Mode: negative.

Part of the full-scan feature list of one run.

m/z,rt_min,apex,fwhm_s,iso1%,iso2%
169.980,16.26,1.9e1,6,-,-
691.514,16.27,1.8e1,15,-,-
641.372,16.27,1.4e1,7,-,-
135.896,16.27,1.3e1,10,-,-
322.758,16.27,1.2e1,8,-,-
274.776,16.27,1.0e1,7,-,-
230.975,16.27,7.1e0,9,-,-
158.889,16.29,2.0e1,28,-,-
715.149,16.29,1.6e1,18,-,-
791.163,16.29,1.0e1,17,-,-
344.867,16.29,7.1e0,12,-,-
201.852,16.31,3.2e1,7,-,-
144.916,16.31,2.4e1,12,-,-
136.885,16.31,2.0e1,12,-,-
102.928,16.31,1.9e1,12,-,-
259.808,16.31,1.6e1,5,-,-
161.884,16.31,1.6e1,7,-,-
228.848,16.31,9.1e0,7,-,-
761.607,16.31,8.1e0,7,-,-
383.693,16.32,3.2e1,8,-,-
176.839,16.32,1.8e1,20,-,-
270.769,16.32,1.4e1,12,-,-
167.869,16.32,1.1e1,12,-,-
806.597,16.34,2.6e1,6,-,-
185.853,16.34,7.1e0,11,-,-
278.974,16.36,2.7e1,19,-,-
132.920,16.36,1.9e1,8,-,-
683.447,16.36,1.1e1,12,-,-
142.877,16.38,1.4e1,12,-,-
360.706,16.38,1.2e1,8,-,-
245.813,16.38,1.0e1,11,-,-
309.164,16.38,1.0e1,8,-,-
735.136,16.38,7.2e0,5,-,-
216.845,16.41,2.8e1,22,-,-
218.818,16.41,2.8e1,14,-,-
102.931,16.41,2.1e1,43,-,-
334.734,16.41,1.0e1,11,-,-
116.183,16.43,2.1e1,33,-,-
637.129,16.43,1.8e1,21,-,-
240.856,16.43,1.3e1,8,-,-
136.884,16.44,1.0e1,14,-,-
261.806,16.44,8.1e0,9,-,-
180.932,16.44,8.0e0,18,-,-
116.089,16.44,7.6e0,6,-,-
384.698,16.46,2.4e1,10,-,-
178.840,16.46,2.1e1,10,-,-
126.903,16.46,2.0e1,14,-,-
343.202,16.46,9.1e0,6,-,-
132.987,16.46,4.1e0,9,-,-
484.620,16.48,8.1e0,12,-,-
681.497,16.50,1.7e1,12,-,-
144.919,16.50,1.5e1,4,-,-
142.881,16.51,1.7e1,9,-,-
219.977,16.55,2.6e1,22,-,-
146.893,16.55,1.5e1,27,-,-
156.891,16.55,1.5e1,11,-,-
339.185,16.55,1.3e1,7,-,-
114.929,16.55,1.1e1,26,-,-
645.499,16.56,1.1e1,9,-,-
695.521,16.56,1.0e1,12,-,-
764.546,16.56,7.1e0,10,-,-
716.157,16.56,6.3e0,14,-,-
198.854,16.58,2.1e1,11,-,-
384.691,16.58,2.0e1,11,-,-
202.846,16.58,1.5e1,20,-,-
517.105,16.58,1.2e1,28,-,-
791.185,16.58,1.1e1,10,-,-
185.859,16.58,9.0e0,12,-,-
368.956,16.60,1.4e1,9,-,-
501.112,16.61,1.1e1,6,-,-
385.694,16.63,1.3e1,15,-,-
245.813,16.63,8.2e0,10,-,-
219.974,16.67,2.8e1,19,-,-
121.020,16.67,4.1e0,14,-,-
294.171,16.70,1.6e1,9,-,-
299.766,16.70,1.3e1,6,-,-
236.810,16.70,1.2e1,14,-,-
790.180,16.70,1.2e1,12,-,-
246.815,16.70,7.1e0,9,-,-
683.428,16.73,1.1e1,7,-,-
123.899,16.73,4.1e0,13,-,-
184.859,16.75,3.1e1,9,-,-
178.838,16.75,2.7e1,9,-,-
202.851,16.75,2.4e1,7,-,-
176.834,16.75,1.3e1,15,-,-
655.403,16.75,1.2e1,6,-,-
344.867,16.75,5.1e0,8,-,-
161.886,16.77,1.7e1,9,-,-
116.695,16.77,4.1e0,7,-,-
339.183,16.78,8.1e0,7,-,-
113.984,16.78,8.1e0,5,-,-
218.812,16.80,1.8e1,10,-,-
169.867,16.80,1.3e1,10,-,-
759.136,16.80,8.1e0,8,-,-
258.967,16.82,1.9e1,6,-,-
169.980,16.82,1.8e1,12,-,-
399.203,16.82,1.5e1,7,-,-
136.888,16.82,8.6e0,12,-,-
398.215,16.85,3.4e1,50,-,-
135.894,16.85,9.5e0,22,-,-
486.272,16.85,9.1e0,7,-,-
240.865,16.85,7.1e0,10,-,-
299.762,16.85,5.8e0,10,-,-
144.914,16.87,1.6e1,10,-,-
113.987,16.90,5.1e0,10,-,-
168.984,16.94,1.1e1,10,-,-
501.120,16.95,2.5e1,24,-,-
692.505,16.95,1.9e1,12,47,-
268.773,16.95,1.8e1,36,-,-
143.893,16.95,1.0e1,16,-,-
360.697,16.95,1.0e1,9,-,-
478.967,16.95,8.1e0,10,-,-
708.496,16.95,6.1e0,6,-,-
118.920,16.97,3.1e1,8,-,-
116.183,16.97,3.1e1,6,-,-
160.883,16.97,3.1e1,8,-,-
225.142,16.97,3.0e1,6,-,-
439.356,16.97,2.8e1,6,-,-
180.835,16.97,2.4e1,13,-,-
156.889,16.97,2.3e1,9,-,-
685.164,16.97,2.3e1,10,-,-
132.918,16.97,1.8e1,16,-,-
517.107,16.97,1.7e1,9,-,-
146.891,16.97,1.5e1,14,-,-
585.368,16.97,1.3e1,8,-,-
761.634,16.97,1.0e1,8,-,-
159.886,16.99,3.4e1,9,-,-
714.152,16.99,3.2e1,15,-,-
167.872,16.99,3.1e1,4,-,-
294.176,16.99,3.0e1,24,-,-
789.186,16.99,2.7e1,29,60,-
164.886,16.99,2.4e1,6,-,-
425.089,16.99,1.9e1,13,-,-
102.927,16.99,1.7e1,6,-,-
160.888,17.01,2.7e1,10,-,-
142.882,17.01,2.3e1,14,-,-
216.845,17.01,1.3e1,7,-,-
383.689,17.02,1.8e1,16,-,-
126.898,17.06,1.4e1,11,-,-
368.969,17.07,1.3e1,11,-,-
339.189,17.07,9.8e0,9,-,-
230.975,17.07,9.1e0,9,-,-
185.854,17.07,6.1e0,8,-,-
806.203,17.09,1.2e1,6,-,-
295.159,17.09,1.1e1,10,-,-
197.847,17.09,7.1e0,8,-,-
144.919,17.11,2.2e1,44,-,-
518.951,17.11,1.1e1,8,-,-
189.884,17.11,5.1e0,9,-,-
194.036,17.11,5.1e0,10,-,-
485.264,17.12,3.1e1,16,-,-
144.881,17.12,2.0e1,10,-,-
167.875,17.12,1.7e1,6,-,-
102.926,17.12,1.6e1,15,-,-
216.841,17.12,1.4e1,8,-,-
113.983,17.12,1.0e1,10,-,-
433.316,17.12,1.0e1,7,-,-
1002.255,17.12,1.0e1,8,-,-
1003.219,17.12,1.0e1,7,-,-
201.851,17.14,3.2e1,17,-,-
258.971,17.14,3.0e1,26,-,-
169.980,17.14,2.8e1,19,-,-
714.169,17.14,2.4e1,7,-,-
218.814,17.14,1.5e1,11,-,-
236.810,17.14,1.1e1,6,-,-
146.960,17.14,8.8e0,10,-,-
397.209,17.16,2.9e1,6,-,-
501.110,17.16,2.4e1,8,-,-
735.124,17.16,1.0e1,9,-,-
594.148,17.18,3.4e1,28,-,-
218.821,17.18,1.6e1,8,-,-
638.115,17.18,1.2e1,6,-,-
286.983,17.18,1.2e1,13,-,-
283.769,17.18,7.1e0,7,-,-
692.511,17.19,2.0e1,9,-,-
518.963,17.19,1.4e1,12,-,-
130.985,17.19,1.3e1,6,-,-
322.704,17.19,8.1e0,10,-,-
760.589,17.23,2.1e1,10,-,-
501.119,17.24,2.4e1,6,-,-
234.812,17.24,1.9e1,20,-,-
692.517,17.26,2.1e1,29,-,-
118.926,17.26,1.5e1,12,-,-
196.996,17.26,1.0e1,7,-,-
760.600,17.29,2.7e1,9,-,-
368.958,17.31,1.9e1,23,-,-
927.216,17.31,1.5e1,14,-,-
130.990,17.31,1.4e1,11,-,-
717.556,17.31,9.1e0,15,-,-
268.989,17.33,1.1e1,15,-,-
468.977,17.33,1.1e1,8,-,-
638.127,17.33,1.0e1,6,-,-
920.696,17.33,6.1e0,12,-,-
145.892,17.33,6.1e0,13,-,-
222.830,17.33,6.1e0,8,-,-
682.508,17.35,1.4e1,13,-,-
158.882,17.35,1.3e1,16,-,-
501.114,17.36,2.0e1,7,-,-
230.974,17.36,1.2e1,14,-,-
737.597,17.36,8.1e0,11,-,-
